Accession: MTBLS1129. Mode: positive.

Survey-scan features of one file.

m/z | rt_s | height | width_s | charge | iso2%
197.101 | 20 | 1.3e4 | 2 | - | -
179.092 | 20 | 9.2e3 | 2 | - | -
196.878 | 21 | 3.1e4 | 1 | - | -
214.852 | 21 | 1.2e4 | 1 | - | -
414.006 | 21 | 9.2e3 | 1 | - | -
180.905 | 21 | 6.8e3 | 1 | - | -
201.936 | 21 | 2.9e4 | 2 | - | -
217.940 | 21 | 9.1e3 | 1 | - | -
203.933 | 21 | 5.5e3 | 2 | - | -
175.358 | 21 | 4.8e4 | 1 | - | -
189.136 | 21 | 3.5e4 | 1 | - | -
162.956 | 21 | 2.2e4 | 1 | - | -
385.007 | 21 | 1.9e4 | 1 | - | -
337.176 | 21 | 1.8e4 | 2 | - | -
157.108 | 21 | 1.6e4 | 2 | - | -
348.935 | 21 | 1.4e4 | 2 | - | -
432.227 | 21 | 1.2e4 | 1 | - | -
364.909 | 21 | 1.1e4 | 1 | - | -
185.959 | 21 | 1.0e4 | 2 | - | -
279.157 | 21 | 9.1e3 | 1 | - | -
320.978 | 21 | 7.8e3 | 3 | - | -
329.090 | 21 | 6.9e3 | 1 | - | -
112.085 | 21 | 6.4e3 | 2 | - | -
504.967 | 21 | 6.1e3 | 1 | - | -
369.030 | 22 | 2.5e4 | 1 | - | -
124.999 | 22 | 2.4e4 | 2 | - | -
137.071 | 22 | 2.0e4 | 1 | - | -
290.149 | 22 | 1.6e4 | 2 | - | -
241.032 | 22 | 1.2e4 | 2 | - | -
272.092 | 22 | 9.6e3 | 2 | - | -
353.057 | 22 | 8.0e3 | 1 | - | -
198.085 | 22 | 7.2e3 | 1 | - | -
315.155 | 22 | 5.8e3 | 2 | - | -
84.044 | 22 | 3.8e4 | 2 | - | -
304.166 | 22 | 2.3e4 | 2 | - | -
298.996 | 22 | 2.1e4 | 2 | - | -
283.024 | 22 | 1.7e4 | 2 | - | -
309.134 | 22 | 1.4e4 | 1 | - | -
113.070 | 22 | 1.0e4 | 2 | - | -
250.093 | 22 | 7.1e3 | 2 | - | -
220.081 | 22 | 6.8e3 | 2 | - | -
333.181 | 22 | 6.2e3 | 3 | - | -
115.086 | 22 | 5.5e3 | 2 | - | -
276.160 | 22 | 3.9e4 | 2 | - | -
310.117 | 22 | 1.7e4 | 2 | - | -
234.097 | 22 | 1.1e4 | 2 | - | -
381.966 | 22 | 9.2e3 | 2 | - | -
314.114 | 22 | 8.9e3 | 2 | - | -
336.951 | 22 | 8.8e3 | 3 | - | -
430.237 | 22 | 7.5e3 | 3 | - | -
335.075 | 22 | 5.6e3 | 2 | - | -
344.088 | 22 | 5.5e3 | 2 | - | -
730.249 | 22 | 4.0e4 | 2 | 1 | 6
203.410 | 22 | 3.8e4 | 2 | - | -
276.157 | 22 | 2.7e4 | 3 | - | -
114.065 | 22 | 1.8e4 | 2 | - | -
129.065 | 22 | 1.0e4 | 1 | - | -
280.102 | 22 | 8.1e3 | 1 | - | -
316.995 | 22 | 6.7e3 | 2 | - | -
348.072 | 23 | 4.0e4 | 2 | - | -
146.117 | 23 | 3.5e4 | 1 | - | -
584.169 | 23 | 3.1e4 | 2 | 1 | 9
274.097 | 23 | 2.4e4 | 3 | - | -
287.246 | 23 | 2.3e4 | 2 | - | -
332.099 | 23 | 1.9e4 | 2 | - | -
568.190 | 23 | 1.3e4 | 3 | 1 | -
172.108 | 23 | 6.5e3 | 1 | - | -
414.976 | 23 | 5.7e3 | 6 | - | -
386.028 | 23 | 5.6e3 | 2 | - | -
102.091 | 23 | 5.1e4 | 2 | - | -
317.195 | 23 | 2.5e4 | 2 | - | -
244.082 | 23 | 2.4e4 | 2 | - | -
228.981 | 23 | 1.5e4 | 3 | - | -
260.057 | 23 | 1.3e4 | 3 | - | -
138.055 | 23 | 1.1e4 | 2 | - | -
374.223 | 23 | 1.1e4 | 3 | - | -
705.192 | 23 | 8.7e3 | 1 | - | -
70.064 | 23 | 6.8e3 | 2 | - | -
369.252 | 23 | 6.4e3 | 2 | 1 | -
365.207 | 23 | 6.1e3 | 1 | - | -
422.112 | 23 | 5.7e3 | 2 | - | -
403.087 | 23 | 1.9e4 | 2 | 1 | -
360.229 | 23 | 1.4e4 | 2 | - | -
461.277 | 23 | 1.4e4 | 1 | - | -
374.218 | 23 | 1.3e4 | 2 | - | -
230.100 | 23 | 1.1e4 | 2 | - | -
375.222 | 23 | 1.1e4 | 2 | - | -
362.019 | 23 | 1.1e4 | 2 | - | -
546.307 | 23 | 9.8e3 | 2 | - | -
304.162 | 23 | 9.1e3 | 1 | - | -
555.222 | 23 | 8.5e3 | 1 | 1 | -
293.118 | 23 | 8.2e3 | 1 | - | -
345.217 | 23 | 7.4e3 | 2 | - | -
409.017 | 23 | 7.0e3 | 1 | - | -
357.254 | 23 | 6.0e3 | 4 | - | -
371.117 | 24 | 5.4e4 | 1 | 1 | -
547.291 | 24 | 3.6e4 | 1 | 1 | -
194.050 | 24 | 3.1e4 | 2 | 1 | -
158.028 | 24 | 3.1e4 | 8 | - | -
228.084 | 24 | 2.6e4 | 2 | - | -
